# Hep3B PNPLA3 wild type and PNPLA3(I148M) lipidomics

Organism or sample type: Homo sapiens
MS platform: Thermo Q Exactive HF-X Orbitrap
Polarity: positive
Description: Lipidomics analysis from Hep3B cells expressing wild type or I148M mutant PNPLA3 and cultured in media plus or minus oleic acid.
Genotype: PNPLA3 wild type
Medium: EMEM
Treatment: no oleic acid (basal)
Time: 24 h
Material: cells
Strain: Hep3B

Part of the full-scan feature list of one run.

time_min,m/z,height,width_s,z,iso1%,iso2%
12.32,844.5832,1.9e6,10,1,53,-
12.32,482.4049,1.3e6,30,-,-,-
12.32,540.4466,1.1e6,53,-,-,-
12.32,707.6043,1.0e6,18,1,58,-
12.32,684.6108,8.7e5,18,-,-,-
12.32,724.6041,8.7e5,20,1,31,-
12.32,468.3891,7.3e5,20,-,-,-
12.32,438.3783,6.4e5,23,-,-,-
12.32,791.5706,5.6e5,11,-,-,-
12.32,338.3413,5.1e5,10,-,-,-
12.34,745.6556,1.8e6,16,-,-,-
12.34,657.5926,1.2e6,23,-,-,-
12.34,584.4727,1.0e6,40,-,-,-
12.34,246.1010,7.5e5,28,-,-,-
12.34,613.4795,7.4e5,4,-,-,-
12.34,608.5245,6.9e5,9,-,-,-
12.35,682.6531,2.2e6,26,-,-,-
12.35,665.6547,2.0e6,26,1,52,16
12.35,227.0701,1.3e6,19,-,-,-
12.35,702.5352,1.2e6,62,-,-,-
12.35,214.4108,8.9e5,6,-,-,-
12.37,820.5800,1.8e6,16,1,57,-
12.37,723.6011,1.6e6,24,-,-,-
12.37,687.6310,1.1e6,30,-,-,-
12.37,801.6093,7.4e5,11,-,-,-
12.37,854.6366,6.8e5,11,-,-,-
12.37,802.5639,5.3e5,6,-,-,-
12.37,849.5577,5.1e5,7,-,-,-
12.38,683.6079,1.6e6,27,-,-,-
12.39,832.5820,5.8e6,26,1,53,-
12.39,784.6496,1.6e6,7,-,-,-
12.39,556.4413,1.1e6,36,-,-,-
12.39,828.6215,1.1e6,16,1,45,-
12.39,823.5430,9.1e5,8,-,-,-
12.39,752.5204,5.4e5,5,-,-,-
12.39,629.5035,5.1e5,25,-,-,-
12.41,848.5549,7.9e5,5,-,-,-
12.41,700.6060,5.9e5,24,-,-,-
12.42,718.5735,5.6e6,17,1,46,-
12.42,586.5163,1.5e6,5,-,-,-
12.42,790.5356,1.1e6,6,-,-,-
12.42,778.1958,9.0e5,7,-,-,-
12.42,628.5365,8.6e5,5,-,-,-
12.42,814.6061,6.1e5,7,-,-,-
12.44,856.5812,4.4e6,4,1,58,-
12.44,770.5599,3.8e6,8,-,-,-
12.44,882.5974,8.2e5,5,-,-,-
12.44,790.5780,7.6e5,6,-,-,-
12.46,932.6222,6.1e6,6,1,54,-
12.46,546.5240,3.1e6,8,1,43,-
12.46,564.5341,2.8e6,6,1,39,-
12.46,601.5180,1.4e6,6,-,-,-
12.47,655.5650,4.7e6,6,1,42,-
12.47,772.5259,3.0e6,6,1,50,-
12.47,1518.1436,2.7e6,11,1,102,-
12.47,915.5939,1.9e6,4,-,-,-
12.48,741.4367,3.1e6,5,-,-,-
12.48,1568.1593,3.0e6,6,1,93,-
12.48,729.7785,2.9e6,4,-,-,-
12.48,1544.1586,2.3e6,5,-,-,-
12.48,1490.1130,2.3e6,5,-,-,-
12.48,1492.1218,1.8e6,4,-,-,-
12.48,1502.1160,1.8e6,7,1,120,-
12.48,744.5881,1.3e6,13,-,-,-
12.50,1594.1786,1.9e6,7,1,78,-
12.50,746.0590,1.5e6,4,-,-,-
12.50,1507.1486,1.5e6,5,-,-,-
12.50,1476.0962,1.4e6,4,1,125,-
12.51,734.1981,2.8e6,9,2,97,-
12.51,1516.1278,2.1e6,6,1,104,-
12.51,1125.8489,2.0e6,6,-,-,-
12.51,734.9224,1.9e6,8,-,-,-
12.51,1465.1679,1.9e6,5,-,-,-
12.53,889.5798,3.3e6,7,1,75,-
12.53,1596.1884,2.2e6,7,1,91,-
12.53,1649.1541,1.7e6,7,1,90,-
12.53,735.2048,1.3e6,5,-,-,-
12.54,734.4694,3.8e6,7,-,-,-
12.54,1506.1408,2.2e6,8,-,-,-
12.54,1549.1234,1.1e6,7,-,-,-
12.56,214.4137,3.9e6,16,-,-,-
12.56,1139.3590,1.6e6,6,-,-,-
12.57,1518.6444,2.4e6,9,-,-,-
12.57,762.6713,2.4e6,17,-,-,-
12.57,302.7926,1.7e6,21,-,-,-
12.59,1526.1147,3.6e6,8,1,122,104
12.59,1532.1529,3.3e6,6,-,-,-
12.60,760.7136,4.2e6,17,1,56,-
12.60,760.4317,4.2e6,12,-,-,-
12.62,780.0585,2.2e6,13,-,-,-
12.62,844.5373,1.8e6,14,-,-,-
12.63,766.7599,6.7e6,10,-,-,-
12.63,771.5752,2.9e6,10,-,-,-
12.63,824.6147,2.3e6,22,-,-,-
12.65,755.4757,3.7e6,15,-,-,-
12.65,728.6033,2.4e6,6,-,-,-
12.65,761.9660,2.4e6,11,-,-,-
12.65,1578.1499,1.8e6,10,1,114,-
12.65,813.5457,1.1e6,10,-,-,-
12.66,651.5345,4.4e6,9,-,-,-
12.66,1151.8653,2.7e6,7,-,-,-
12.66,313.2733,2.1e6,7,-,-,-
12.67,760.7338,3.9e6,11,-,-,-
12.67,1531.6511,2.6e6,11,1,103,-
12.69,910.6465,4.8e6,8,1,47,-
12.69,551.5031,2.3e6,8,-,-,-
12.69,790.6121,2.3e6,17,-,-,-
12.69,761.1931,2.2e6,18,-,-,-
12.70,1542.1436,3.2e6,18,1,76,77
12.70,772.0751,2.5e6,17,-,-,-
12.70,779.5590,1.8e6,19,-,-,-
12.72,214.4083,2.6e6,7,-,-,-
12.72,1151.3648,2.1e6,11,1,104,-
12.75,1452.0986,2.2e6,10,1,102,58
12.75,1573.1931,2.2e6,17,-,-,-
12.76,882.6056,6.3e6,7,1,46,20
12.76,1164.3701,1.3e6,6,-,-,-
12.78,820.5847,6.2e6,8,1,68,24
12.78,1568.1584,1.3e6,9,-,-,-
12.78,788.6498,1.2e6,13,-,-,-
12.78,1511.1302,8.7e5,4,-,-,-
12.79,754.4951,6.7e6,12,-,-,-
12.79,766.7481,6.6e6,12,-,-,-
12.79,750.5437,3.5e6,6,1,39,-
12.79,767.7657,3.2e6,13,-,-,-
12.79,798.5400,2.8e6,26,1,61,-
12.79,865.5781,2.1e6,10,-,-,-
12.80,1436.0678,5.4e6,6,1,91,45
12.80,760.6893,3.8e6,4,-,-,-
12.82,740.5191,4.5e6,9,1,47,-
12.82,804.6213,1.5e6,16,-,-,-
12.82,1501.1006,1.2e6,10,-,-,-
12.83,815.5620,3.0e6,13,-,-,-
12.83,719.5027,1.3e6,9,-,-,-
12.83,781.5565,1.2e6,10,-,-,-
12.85,1462.0820,5.8e6,8,1,82,45
12.85,1572.1887,3.4e6,15,-,-,-
12.85,780.1929,2.3e6,17,-,-,-
12.85,1001.9045,1.6e6,17,-,-,-
12.85,1526.1097,1.2e6,6,1,100,-
12.85,781.1815,1.0e6,12,-,-,-
12.85,794.1025,9.9e5,10,-,-,-
12.85,556.4424,5.7e5,7,-,-,-
12.86,643.5650,1.9e6,7,-,-,-
12.86,760.9580,1.7e6,4,-,-,-
12.88,920.6210,2.6e6,5,1,45,-
12.88,793.0865,1.9e6,11,-,-,-
12.88,1508.1523,1.2e6,6,-,-,-
12.88,738.6513,1.1e6,8,-,-,-
12.91,963.9048,5.4e6,7,1,77,33
12.91,1570.1784,5.0e6,12,1,83,-
12.91,766.5355,4.3e6,10,1,54,-
12.91,600.4668,9.6e5,3,-,-,-
12.91,1552.1252,9.5e5,7,-,-,-
12.91,202.6466,7.6e5,14,-,-,-
12.92,866.5888,5.6e6,9,1,56,19
12.92,832.5808,5.5e6,9,1,53,-
12.94,864.5743,2.2e6,6,1,51,-
12.94,1596.1921,2.1e6,14,1,93,-
12.94,760.9666,1.3e6,5,-,-,-
12.94,807.5713,1.1e6,8,-,-,-
12.95,1486.0835,4.5e6,9,1,84,97
12.95,1000.8996,2.4e6,8,-,-,-
12.95,803.8973,1.6e6,11,-,-,-
12.95,817.3879,1.6e6,16,1,45,-
12.97,790.5296,6.7e6,11,-,-,-
12.97,1555.1504,5.6e6,18,1,68,-
12.97,537.5349,1.9e6,26,1,39,-
12.97,1917.3931,1.1e6,10,-,-,-
12.97,1565.1178,1.1e6,5,-,-,-
12.98,1929.3936,1.4e6,9,-,-,-
12.98,1550.1104,1.3e6,10,-,-,-
12.98,703.5731,7.3e5,5,-,-,-
12.99,579.5347,5.8e6,8,1,49,-
12.99,1502.1156,2.5e6,11,1,92,-
12.99,768.1458,1.9e6,6,-,-,-
12.99,769.9457,9.1e5,6,-,-,-
13.01,1554.1465,5.4e6,18,-,-,-
13.01,1005.8560,2.7e6,10,1,101,-
13.01,1916.8936,1.7e6,7,-,-,-
13.01,908.6210,1.7e6,12,-,-,-
13.02,763.3551,3.6e6,9,-,-,-
13.02,806.5049,2.3e6,12,1,47,-
13.02,1931.3737,2.2e6,7,1,72,46
13.02,1916.3879,1.6e6,5,-,-,-
13.02,341.3046,1.5e6,8,-,-,-
13.02,1517.1341,1.5e6,7,-,-,-
13.02,482.3238,6.1e5,6,-,-,-
13.04,1558.0933,5.1e6,9,1,112,50
13.04,775.8296,3.5e6,7,-,-,-
13.04,1931.8719,2.5e6,6,1,55,44
13.04,1919.8745,2.2e6,6,2,211,-
13.04,1547.5951,1.9e6,9,-,-,-
13.04,1536.6026,1.8e6,5,1,67,-
13.04,631.5653,1.7e6,10,1,63,-
13.04,1548.0979,1.5e6,3,1,58,-
13.04,852.5062,1.3e6,7,-,-,-
13.04,1604.1599,1.2e6,13,1,87,-
13.04,764.3472,7.8e5,6,-,-,-
13.05,791.5333,3.7e6,8,-,-,-
